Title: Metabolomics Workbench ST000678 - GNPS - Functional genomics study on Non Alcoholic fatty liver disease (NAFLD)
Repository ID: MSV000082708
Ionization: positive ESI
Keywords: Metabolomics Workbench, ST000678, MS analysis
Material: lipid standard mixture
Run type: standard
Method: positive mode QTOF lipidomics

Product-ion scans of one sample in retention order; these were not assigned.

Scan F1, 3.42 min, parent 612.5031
133.084 = 3
177.112 = 2
371.225 = 3
457.010 = 2
487.039 = 4
487.073 = 4
577.201 = 2
595.470 = 24
595.503 = 5
612.497 = 100

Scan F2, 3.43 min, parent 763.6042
393.297 = 100
763.600 = 37

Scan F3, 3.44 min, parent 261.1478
98.975 = 100
99.980 = 51
140.005 = 45
158.996 = 33
159.033 = 55
160.000 = 33
160.036 = 38
200.064 = 17
201.021 = 22
201.057 = 22

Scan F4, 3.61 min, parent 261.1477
98.976 = 100
99.979 = 17
140.000 = 25
141.007 = 26
158.998 = 14
159.031 = 33
178.062 = 10
200.033 = 9
202.128 = 9
220.054 = 9

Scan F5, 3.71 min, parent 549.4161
89.060 = 4
133.086 = 6
177.111 = 4
221.137 = 2
317.105 = 6
341.342 = 2
406.247 = 2
489.253 = 15
540.899 = 36
549.413 = 100

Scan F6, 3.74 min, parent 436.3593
71.089 = 4
149.022 = 54
167.033 = 14
261.041 = 4
279.160 = 18
377.128 = 11
391.282 = 100
395.088 = 5
419.312 = 4
419.374 = 14

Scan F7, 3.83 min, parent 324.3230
86.097 = 1
88.110 = 1
149.023 = 19
205.085 = 9
223.102 = 2
279.082 = 1
279.156 = 18
289.161 = 2
289.186 = 2
324.326 = 100

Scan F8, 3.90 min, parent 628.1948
223.062 = 21
266.998 = 16
281.050 = 16
341.016 = 15
355.069 = 77
371.099 = 100
429.088 = 14
445.118 = 27
593.155 = 8
628.191 = 85

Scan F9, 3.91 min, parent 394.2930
116.144 = 3
149.026 = 16
150.026 = 19
151.028 = 31
152.031 = 11
169.039 = 5
170.042 = 4
282.163 = 4
377.331 = 7
394.298 = 100

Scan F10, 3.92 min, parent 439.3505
89.059 = 11
133.086 = 7
177.110 = 6
221.141 = 10
296.179 = 8
379.125 = 15
398.288 = 13
422.319 = 13
430.832 = 56
439.350 = 100

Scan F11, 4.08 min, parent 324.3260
149.023 = 16
205.085 = 6
223.107 = 1
223.121 = 1
279.159 = 16
282.180 = 1
289.133 = 1
289.163 = 1
307.257 = 1
324.325 = 100

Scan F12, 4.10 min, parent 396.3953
59.062 = 71
85.107 = 5
118.119 = 4
118.127 = 6
295.192 = 19
351.330 = 3
351.343 = 7
378.117 = 4
379.333 = 13
396.397 = 100
